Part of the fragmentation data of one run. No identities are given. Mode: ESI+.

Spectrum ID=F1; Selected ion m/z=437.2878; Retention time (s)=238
Mass,rel_int
84.9840,5.5
105.0819,5.9
149.0982,8.3
226.0455,5.6
250.0361,5.6
321.2224,5.5
377.2273,5.7
419.2743,14.7
435.2419,18.8
437.2859,100.0

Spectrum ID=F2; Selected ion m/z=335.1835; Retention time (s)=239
Mass,rel_int
110.0458,9.3
119.0899,8.1
149.0569,9.2
150.0174,8.6
167.0729,11.1
181.0561,8.1
217.1303,8.4
288.1681,17.6
288.1994,8.6
335.1842,100.0

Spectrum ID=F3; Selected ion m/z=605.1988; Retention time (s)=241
Mass,rel_int
105.0693,23.3
167.0762,21.6
227.1263,20.7
291.0828,22.4
319.1945,21.3
320.1686,24.5
408.1188,28.6
410.1393,29.4
584.3292,21.6
605.1983,100.0

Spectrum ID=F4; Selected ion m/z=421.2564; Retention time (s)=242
Mass,rel_int
153.0354,14.0
155.0765,14.0
173.0609,19.5
177.0910,11.9
205.1371,12.1
233.0986,15.2
251.1646,16.7
319.8160,12.3
419.2356,54.9
421.2551,100.0

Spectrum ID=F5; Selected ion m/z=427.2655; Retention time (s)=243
Mass,rel_int
151.0737,19.0
165.0590,13.1
173.0994,14.0
220.0908,14.7
225.1077,19.0
269.1345,17.1
305.1552,13.3
412.1461,14.0
425.2135,15.7
427.2680,100.0

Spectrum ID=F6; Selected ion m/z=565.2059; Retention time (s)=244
Mass,rel_int
103.0547,39.8
167.0708,70.7
181.0489,63.7
182.0582,35.2
295.0947,39.8
335.1827,58.6
337.1078,65.6
339.1215,36.7
547.3525,35.9
563.3551,100.0

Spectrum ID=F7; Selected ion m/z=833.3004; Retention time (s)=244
Mass,rel_int
129.0714,26.3
167.0699,22.9
175.0347,39.8
195.0988,25.5
205.0459,44.1
207.0680,22.8
215.1480,20.7
427.2618,27.3
831.2778,45.5
833.2977,100.0

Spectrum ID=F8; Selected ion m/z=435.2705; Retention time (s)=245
Mass,rel_int
142.0756,6.4
221.0980,6.8
238.1597,6.6
251.1639,6.6
291.1898,5.3
417.2539,6.9
419.2751,7.2
433.2570,5.7
433.2673,14.5
435.2715,100.0

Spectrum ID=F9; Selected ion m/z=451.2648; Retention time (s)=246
Mass,rel_int
151.0729,14.5
251.1261,32.8
317.1795,12.1
335.1823,100.0
336.1882,31.0
349.1950,18.6
377.1935,20.7
393.2261,30.8
449.2475,34.4
451.2623,64.6

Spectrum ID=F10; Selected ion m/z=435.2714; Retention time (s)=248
Mass,rel_int
181.0479,4.4
251.1253,9.9
305.1865,4.4
317.1698,4.3
335.1802,9.6
361.1917,5.1
417.2603,9.9
433.2283,6.6
433.2574,12.1
435.2715,100.0

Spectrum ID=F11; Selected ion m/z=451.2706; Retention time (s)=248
Mass,rel_int
151.0737,25.6
167.0674,30.5
227.1270,24.0
251.1236,27.9
291.1600,25.6
309.1666,34.4
335.1815,100.0
377.1947,34.6
393.2205,36.7
449.2538,40.3

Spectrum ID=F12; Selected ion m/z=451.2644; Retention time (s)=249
Mass,rel_int
251.1247,57.1
261.1157,19.2
309.1650,43.6
335.1812,100.0
375.2141,25.6
393.2244,23.4
433.2555,34.9
449.2477,26.4
449.2914,33.5
451.2689,89.3

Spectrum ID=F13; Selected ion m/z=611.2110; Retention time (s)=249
Mass,rel_int
153.0551,59.1
181.0485,54.4
193.0822,43.4
253.0885,38.7
266.0893,40.0
323.0918,100.0
324.0924,46.6
355.1194,90.0
609.3212,51.6
609.3581,45.3

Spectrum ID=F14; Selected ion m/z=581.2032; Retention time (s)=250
Mass,rel_int
151.0398,30.1
153.0570,44.4
173.0549,31.8
267.0988,36.4
295.1015,39.6
323.0867,77.8
324.0939,26.4
355.1184,25.5
465.2831,33.7
579.3527,100.0

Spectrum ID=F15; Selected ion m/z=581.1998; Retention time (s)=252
Mass,rel_int
153.0520,39.2
167.0709,39.4
261.1046,32.2
295.0964,31.3
323.0917,89.4
337.1980,36.7
355.1141,23.6
463.2596,23.0
561.3361,25.7
579.3439,100.0

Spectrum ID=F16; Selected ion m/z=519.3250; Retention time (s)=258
Mass,rel_int
211.1358,62.4
262.1083,67.3
305.0962,64.3
335.1814,99.0
337.1966,63.3
406.2182,80.2
461.2787,70.3
485.1688,100.0
517.2269,68.3
517.2831,99.0

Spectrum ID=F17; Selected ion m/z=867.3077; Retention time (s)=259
Mass,rel_int
107.0488,26.1
133.0645,19.8
149.0949,19.8
167.0698,22.2
181.0471,100.0
191.0692,37.3
273.1629,20.3
385.1272,25.6
473.2997,19.2
641.2262,38.4

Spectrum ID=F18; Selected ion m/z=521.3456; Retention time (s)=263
Mass,rel_int
151.1399,18.6
184.0717,38.9
235.1318,16.4
271.1284,17.0
281.1437,23.3
293.1681,23.6
363.2082,22.5
503.3311,33.4
519.3231,89.6
521.3408,100.0

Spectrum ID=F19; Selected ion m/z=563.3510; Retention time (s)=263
Mass,rel_int
121.1081,20.0
167.1090,16.8
180.0861,16.4
265.0809,16.8
295.1487,15.6
335.0864,22.5
449.2901,16.8
505.3034,17.7
561.3396,56.4
563.3574,100.0

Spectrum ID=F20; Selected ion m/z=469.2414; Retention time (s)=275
Mass,rel_int
109.0669,15.7
119.0185,15.7
182.0769,12.7
183.1166,12.5
205.0433,11.7
209.0475,11.7
215.0664,12.1
267.1138,12.1
285.1556,11.9
469.2405,100.0

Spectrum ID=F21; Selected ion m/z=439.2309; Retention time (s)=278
Mass,rel_int
95.0805,23.8
105.0736,16.3
174.1056,18.5
203.1683,16.8
211.0918,19.3
213.2012,19.1
283.1611,16.3
303.1405,18.0
436.2769,17.7
439.2288,100.0

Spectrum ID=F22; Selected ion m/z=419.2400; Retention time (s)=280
Mass,rel_int
85.0299,7.0
107.0809,9.9
117.9492,6.3
125.0970,7.9
155.0989,6.4
227.1277,9.2
360.2288,7.9
401.2661,8.3
417.2522,12.2
419.2408,100.0

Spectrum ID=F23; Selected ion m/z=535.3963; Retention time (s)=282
Mass,rel_int
105.0662,16.1
117.0349,18.6
177.0533,29.4
184.0739,26.9
191.1025,13.8
251.1283,15.7
419.2387,19.9
533.3029,23.6
533.3726,23.9
535.3959,100.0

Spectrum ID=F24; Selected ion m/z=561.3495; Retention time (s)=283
Mass,rel_int
163.0818,62.8
177.0560,67.5
217.1458,44.4
245.1264,42.0
265.1336,42.6
307.1899,50.9
447.2704,100.0
545.2935,42.6
546.3442,41.4
559.3334,50.9

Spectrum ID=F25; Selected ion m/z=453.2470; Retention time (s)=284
Mass,rel_int
92.9192,15.7
155.0147,16.2
159.1243,15.1
205.1344,15.7
267.1417,18.8
276.1213,16.0
291.1979,17.1
384.2310,22.7
451.2668,38.6
453.2462,100.0

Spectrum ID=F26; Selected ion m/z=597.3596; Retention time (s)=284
Mass,rel_int
95.0824,17.0
171.0988,13.8
251.1268,14.7
353.2239,29.9
379.2028,25.0
409.2593,21.6
410.2592,16.6
580.3477,17.2
595.3449,35.0
597.3579,100.0

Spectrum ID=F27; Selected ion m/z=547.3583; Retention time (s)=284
Mass,rel_int
151.0762,16.8
213.1127,17.4
251.0875,13.7
303.1854,11.3
305.1719,22.2
333.1688,17.9
447.2574,11.5
448.2842,11.5
545.3461,31.3
547.3585,100.0

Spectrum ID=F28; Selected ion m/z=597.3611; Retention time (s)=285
Mass,rel_int
211.0926,13.0
259.0430,9.8
353.2307,28.8
379.2115,15.6
409.2542,35.4
410.2672,12.8
579.3452,9.9
594.3591,12.7
595.3513,19.2
597.3638,100.0

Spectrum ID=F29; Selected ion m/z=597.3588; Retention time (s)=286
Mass,rel_int
109.0613,11.2
193.1174,10.6
245.1438,9.2
335.1889,10.1
353.2304,16.7
407.2412,11.1
409.2513,17.0
439.2560,9.5
595.3547,16.0
597.3617,100.0

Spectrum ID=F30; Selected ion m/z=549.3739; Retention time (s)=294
Mass,rel_int
267.1578,7.3
279.1546,6.9
361.2371,6.1
431.2868,10.0
432.2875,5.9
433.2961,5.7
475.3062,6.1
547.3024,8.7
547.3613,41.5
549.3752,100.0

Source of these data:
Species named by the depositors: Homo sapiens
Instrument: maXis
Study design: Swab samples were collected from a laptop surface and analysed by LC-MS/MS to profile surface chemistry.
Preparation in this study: Swabs of laptop surface extracted and analysed by LC-MS/MS on a Bruker maXis instrument.
Run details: material: laptop surface swab; setting: laptop surface
Title: laptop v3
